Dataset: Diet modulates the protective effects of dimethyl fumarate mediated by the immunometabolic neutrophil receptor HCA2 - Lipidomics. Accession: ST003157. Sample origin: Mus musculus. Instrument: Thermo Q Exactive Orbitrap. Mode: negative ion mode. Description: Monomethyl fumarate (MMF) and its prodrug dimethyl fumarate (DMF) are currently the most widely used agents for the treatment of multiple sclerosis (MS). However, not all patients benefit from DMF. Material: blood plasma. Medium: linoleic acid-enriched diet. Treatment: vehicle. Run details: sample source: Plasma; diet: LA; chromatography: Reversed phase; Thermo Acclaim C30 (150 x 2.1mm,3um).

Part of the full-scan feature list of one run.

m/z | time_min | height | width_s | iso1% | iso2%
616.499 | 9.22 | 5.7e5 | 14 | - | -
1600.152 | 9.22 | 5.6e5 | 18 | 58 | -
1667.106 | 9.22 | 5.3e5 | 22 | - | -
883.537 | 9.22 | 5.0e5 | 18 | - | -
746.514 | 9.22 | 4.9e5 | 26 | - | -
848.545 | 9.22 | 4.7e5 | 33 | 56 | -
2401.669 | 9.22 | 3.7e5 | 33 | - | -
260.527 | 9.22 | 3.3e5 | 14 | - | -
260.415 | 9.22 | 2.8e5 | 14 | - | -
2411.673 | 9.29 | 8.0e5 | 22 | 130 | 106
2280.640 | 9.29 | 6.3e5 | 15 | - | -
1669.124 | 9.29 | 5.9e5 | 15 | - | -
818.547 | 9.29 | 4.9e5 | 22 | - | -
293.176 | 9.29 | 4.6e5 | 26 | - | -
769.502 | 9.29 | 3.3e5 | 22 | - | -
1577.113 | 9.29 | 2.9e5 | 22 | - | -
1572.117 | 9.29 | 2.1e5 | 15 | - | -
2437.689 | 9.35 | 7.6e5 | 25 | 133 | -
828.642 | 9.35 | 7.0e5 | 22 | - | -
2463.703 | 9.35 | 4.3e5 | 25 | 127 | 110
361.163 | 9.35 | 4.3e5 | 26 | - | -
2305.649 | 9.35 | 3.4e5 | 11 | - | -
1593.094 | 9.41 | 9.3e5 | 15 | 77 | -
832.511 | 9.41 | 8.9e5 | 15 | 52 | -
1722.113 | 9.41 | 7.9e5 | 15 | 85 | -
2377.662 | 9.41 | 3.9e5 | 29 | - | -
2506.696 | 9.41 | 3.8e5 | 36 | - | -
2481.671 | 9.41 | 2.9e5 | 15 | - | -
750.529 | 9.41 | 1.8e5 | 15 | - | -
761.583 | 9.47 | 1.0e6 | 15 | 48 | -
938.537 | 9.47 | 8.2e5 | 15 | 51 | -
834.529 | 9.47 | 5.7e5 | 17 | - | -
873.551 | 9.47 | 2.3e5 | 29 | - | -
405.189 | 9.47 | 1.4e5 | 15 | - | -
1623.148 | 9.53 | 7.1e5 | 11 | 120 | -
934.583 | 9.53 | 3.7e5 | 14 | - | -
988.552 | 9.53 | 3.5e5 | 22 | - | -
2432.725 | 9.53 | 3.0e5 | 22 | 128 | 75
808.543 | 9.53 | 2.0e5 | 22 | - | -
1649.165 | 9.59 | 8.8e5 | 18 | 102 | 53
736.577 | 9.59 | 8.8e5 | 10 | - | -
2420.719 | 9.59 | 8.4e5 | 18 | 176 | -
2391.754 | 9.59 | 8.2e5 | 10 | - | -
2364.744 | 9.59 | 7.7e5 | 14 | - | -
896.603 | 9.59 | 6.8e5 | 14 | - | -
2443.720 | 9.59 | 5.0e5 | 10 | - | -
2366.756 | 9.59 | 4.4e5 | 14 | - | -
829.663 | 9.59 | 4.3e5 | 32 | - | -
842.547 | 9.59 | 3.9e5 | 10 | - | -
1499.086 | 9.59 | 3.8e5 | 25 | - | -
1648.155 | 9.59 | 2.9e5 | 36 | - | -
2512.698 | 9.59 | 2.5e5 | 14 | 136 | -
2459.739 | 9.59 | 2.1e5 | 21 | - | -
2468.706 | 9.59 | 1.9e5 | 25 | 168 | -
760.550 | 9.59 | 1.4e5 | 29 | - | -
2382.711 | 9.59 | 1.1e5 | 17 | - | -
1704.141 | 9.64 | 9.1e5 | 22 | 113 | -
1686.170 | 9.64 | 8.6e5 | 18 | 90 | 84
1761.112 | 9.64 | 7.7e5 | 18 | - | -
2500.690 | 9.64 | 6.2e5 | 10 | 79 | -
1598.138 | 9.64 | 5.8e5 | 18 | 70 | -
1574.135 | 9.64 | 5.6e5 | 21 | 110 | -
1609.199 | 9.64 | 4.9e5 | 14 | - | -
2428.686 | 9.64 | 4.2e5 | 18 | 51 | -
912.571 | 9.64 | 4.1e5 | 14 | - | -
1631.203 | 9.64 | 3.2e5 | 14 | 115 | -
1602.066 | 9.64 | 3.1e5 | 14 | - | -
2451.694 | 9.64 | 2.9e5 | 22 | - | -
2462.694 | 9.64 | 2.4e5 | 25 | - | -
2487.705 | 9.64 | 2.3e5 | 21 | 126 | -
2436.693 | 9.64 | 1.3e5 | 25 | - | -
1737.113 | 9.71 | 9.6e5 | 21 | 116 | 62
1794.087 | 9.71 | 9.5e5 | 14 | 102 | 59
2555.670 | 9.71 | 7.6e5 | 18 | 159 | -
1631.106 | 9.71 | 7.3e5 | 18 | 96 | -
2577.648 | 9.71 | 4.4e5 | 14 | 115 | -
2606.686 | 9.71 | 3.6e5 | 18 | 79 | -
2604.669 | 9.71 | 3.1e5 | 15 | - | -
2523.689 | 9.71 | 2.6e5 | 33 | 138 | -
2602.659 | 9.71 | 2.6e5 | 15 | - | -
2544.682 | 9.71 | 2.5e5 | 25 | 151 | -
2570.684 | 9.71 | 2.4e5 | 22 | 109 | -
967.554 | 9.71 | 2.1e5 | 25 | - | -
1711.102 | 9.71 | 1.8e5 | 39 | - | -
2442.669 | 9.71 | 1.4e5 | 22 | - | -
946.579 | 9.78 | 1.0e6 | 22 | 47 | 20
819.578 | 9.78 | 1.0e6 | 15 | - | -
1763.125 | 9.78 | 7.3e5 | 18 | 78 | 53
1021.524 | 9.78 | 5.9e5 | 22 | 49 | -
1730.152 | 9.78 | 4.6e5 | 36 | 94 | 96
2520.671 | 9.78 | 3.9e5 | 22 | 78 | -
676.529 | 9.78 | 3.9e5 | 15 | - | -
750.547 | 9.78 | 3.6e5 | 15 | - | -
898.617 | 9.78 | 3.6e5 | 35 | - | -
1787.130 | 9.78 | 2.6e5 | 11 | 119 | 54
2549.695 | 9.78 | 2.0e5 | 25 | - | -
2539.709 | 9.78 | 1.8e5 | 29 | - | -
855.681 | 9.78 | 1.7e5 | 18 | - | -
922.618 | 9.78 | 1.7e5 | 15 | - | -
2553.685 | 9.78 | 1.2e5 | 29 | - | -
1601.157 | 9.83 | 5.7e5 | 22 | - | -
2532.683 | 9.83 | 2.6e5 | 33 | - | -
1805.102 | 9.83 | 2.5e5 | 28 | 94 | 76
2516.722 | 9.83 | 2.4e5 | 25 | - | -
2614.671 | 9.83 | 2.0e5 | 22 | - | -
2588.667 | 9.83 | 1.9e5 | 23 | - | -
1831.121 | 9.83 | 1.8e5 | 31 | - | -
854.662 | 9.83 | 1.6e5 | 22 | - | -
844.562 | 9.83 | 1.6e5 | 35 | - | -
1757.180 | 9.83 | 1.5e5 | 14 | - | -
1089.516 | 9.83 | 1.3e5 | 20 | - | -
1645.122 | 9.89 | 9.2e5 | 32 | 108 | 52
780.555 | 9.89 | 7.2e5 | 17 | - | -
1625.159 | 9.89 | 4.7e5 | 36 | - | -
791.605 | 9.89 | 1.9e5 | 21 | - | -
2534.691 | 9.89 | 1.7e5 | 22 | - | -
799.534 | 9.89 | 1.6e5 | 14 | - | -
2627.689 | 9.89 | 9.3e4 | 31 | - | -
1774.143 | 9.96 | 5.1e5 | 10 | 92 | -
997.526 | 9.96 | 4.9e5 | 14 | - | -
1713.110 | 9.96 | 4.7e5 | 10 | - | -
908.564 | 9.96 | 4.3e5 | 14 | 54 | -
848.604 | 9.96 | 3.4e5 | 14 | 45 | -
1842.129 | 9.96 | 2.4e5 | 17 | 99 | -
1781.097 | 9.96 | 2.0e5 | 14 | - | -
1723.122 | 9.96 | 1.8e5 | 16 | 109 | -
2591.670 | 9.96 | 1.6e5 | 14 | - | -
990.567 | 10.01 | 9.4e5 | 27 | 50 | 17
777.542 | 10.01 | 7.9e5 | 16 | - | -
1032.540 | 10.01 | 5.5e5 | 32 | 49 | 21
708.547 | 10.01 | 4.1e5 | 12 | - | -
1058.555 | 10.01 | 4.1e5 | 20 | 49 | -
702.545 | 10.01 | 2.5e5 | 28 | - | -
1100.526 | 10.01 | 2.4e5 | 24 | - | -
938.535 | 10.01 | 1.8e5 | 20 | - | -
848.546 | 10.06 | 1.0e6 | 16 | 56 | -
832.513 | 10.06 | 5.6e5 | 16 | 59 | -
786.567 | 10.12 | 9.5e5 | 17 | 45 | -
361.163 | 10.12 | 4.2e5 | 40 | - | -
816.518 | 10.12 | 2.9e5 | 25 | - | -
1716.176 | 10.12 | 2.0e5 | 14 | 85 | -
405.189 | 10.12 | 1.7e5 | 24 | - | -
1786.150 | 10.12 | 1.3e5 | 16 | - | -
952.552 | 10.16 | 5.6e5 | 13 | - | -
1607.184 | 10.16 | 4.0e5 | 10 | - | -
1759.166 | 10.16 | 2.9e5 | 22 | 64 | -
672.498 | 10.16 | 2.4e5 | 17 | - | -
978.566 | 10.16 | 1.4e5 | 20 | - | -
766.537 | 10.23 | 9.1e5 | 28 | 53 | -
1626.171 | 10.23 | 8.1e5 | 19 | 87 | -
1691.167 | 10.23 | 7.0e5 | 14 | 52 | 20
806.536 | 10.23 | 6.2e5 | 14 | - | -
1668.143 | 10.23 | 5.4e5 | 14 | - | -
2380.727 | 10.23 | 4.8e5 | 15 | - | -
910.580 | 10.23 | 4.5e5 | 22 | 56 | -
2406.724 | 10.23 | 4.4e5 | 35 | - | -
1508.097 | 10.23 | 4.0e5 | 12 | - | -
786.530 | 10.23 | 4.0e5 | 15 | - | -
782.571 | 10.23 | 3.5e5 | 44 | 45 | -
1816.114 | 10.23 | 3.1e5 | 19 | 106 | 65
1694.159 | 10.23 | 3.0e5 | 18 | - | -
820.548 | 10.23 | 2.7e5 | 15 | - | -
2410.738 | 10.23 | 2.4e5 | 20 | 101 | -
1762.143 | 10.23 | 1.8e5 | 24 | 97 | -
2599.683 | 10.23 | 1.6e5 | 32 | 105 | -
2504.711 | 10.23 | 1.3e5 | 23 | - | -
1748.127 | 10.29 | 8.4e5 | 19 | 108 | 59
2421.736 | 10.29 | 7.3e5 | 20 | 138 | -
2463.714 | 10.29 | 6.0e5 | 16 | 147 | 104
752.525 | 10.29 | 6.0e5 | 19 | - | -
771.565 | 10.29 | 4.4e5 | 25 | - | -
2489.721 | 10.29 | 4.3e5 | 20 | 148 | -
1532.104 | 10.29 | 4.0e5 | 15 | - | -
845.564 | 10.29 | 3.8e5 | 19 | 55 | -
1648.190 | 10.29 | 3.4e5 | 22 | 112 | -
2531.694 | 10.29 | 3.0e5 | 16 | 139 | 110
2435.736 | 10.29 | 1.9e5 | 15 | - | -
2500.742 | 10.29 | 1.8e5 | 19 | 92 | -
1534.113 | 10.29 | 1.7e5 | 18 | - | -
2560.723 | 10.29 | 1.4e5 | 16 | - | -
2473.750 | 10.36 | 8.9e5 | 16 | 61 | 33
1014.568 | 10.36 | 7.7e5 | 20 | 59 | -
2445.734 | 10.36 | 6.5e5 | 16 | 151 | -
1798.142 | 10.36 | 5.4e5 | 19 | 73 | 64
2515.728 | 10.36 | 4.5e5 | 16 | 90 | 47
2541.736 | 10.36 | 4.1e5 | 16 | - | -
1651.173 | 10.36 | 3.9e5 | 16 | 68 | 72
1558.115 | 10.36 | 3.2e5 | 20 | - | -
2582.708 | 10.36 | 2.7e5 | 16 | - | -
1709.165 | 10.36 | 2.7e5 | 23 | - | -
899.622 | 10.36 | 1.9e5 | 23 | - | -
1609.184 | 10.43 | 8.8e5 | 34 | 118 | 65
1656.144 | 10.43 | 5.3e5 | 23 | 105 | -
1677.185 | 10.43 | 5.3e5 | 12 | - | -
728.561 | 10.43 | 4.4e5 | 16 | - | -
1746.163 | 10.43 | 4.3e5 | 20 | - | -
1697.150 | 10.43 | 3.6e5 | 16 | - | -
2505.719 | 10.43 | 2.3e5 | 23 | - | -
1631.129 | 10.43 | 2.1e5 | 23 | - | -
1572.152 | 10.43 | 1.4e5 | 26 | - | -
